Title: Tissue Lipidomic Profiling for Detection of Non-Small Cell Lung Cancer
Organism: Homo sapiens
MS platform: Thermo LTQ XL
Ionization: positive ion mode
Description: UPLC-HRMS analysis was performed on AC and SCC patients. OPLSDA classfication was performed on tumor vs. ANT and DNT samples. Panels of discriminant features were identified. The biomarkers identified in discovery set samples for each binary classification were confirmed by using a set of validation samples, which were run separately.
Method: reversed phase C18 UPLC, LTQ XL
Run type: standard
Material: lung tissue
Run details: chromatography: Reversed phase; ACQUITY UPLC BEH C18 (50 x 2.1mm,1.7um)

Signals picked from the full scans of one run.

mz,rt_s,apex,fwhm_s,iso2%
195.124,20,3.3e3,39,-
430.406,28,5.3e4,32,-
338.339,28,1.4e4,45,-
457.432,28,5.7e3,41,-
431.387,28,3.3e3,39,-
80.947,32,2.4e4,23,-
122.080,32,1.9e4,27,-
406.325,32,7.2e3,63,-
384.357,32,4.5e3,41,-
228.194,38,5.5e4,23,-
105.041,38,2.3e4,23,-
90.975,38,2.2e4,34,-
199.225,38,1.6e4,51,-
273.253,38,1.2e4,23,-
300.199,38,7.6e3,41,-
115.122,38,6.9e3,41,-
146.117,38,5.9e3,27,-
189.353,38,3.9e3,51,-
88.544,38,3.9e3,45,-
332.148,38,3.8e3,34,-
283.736,45,3.4e4,48,-
197.395,45,7.0e3,44,-
53.981,45,6.5e3,34,-
115.122,45,5.9e3,120,-
189.348,45,4.3e3,71,-
189.356,45,4.2e3,34,-
1229.991,45,4.2e3,61,-
415.385,58,1.3e4,18,-
53.976,58,4.3e3,71,-
78.090,63,3.9e4,24,-
199.227,63,3.3e4,24,-
273.488,63,3.1e4,31,-
796.894,63,2.3e4,44,-
88.545,63,1.0e4,38,-
58.617,63,1.0e4,24,-
189.333,63,8.7e3,48,-
189.346,63,8.5e3,48,-
189.359,63,8.3e3,24,-
70.785,63,7.9e3,44,-
189.364,63,7.8e3,31,-
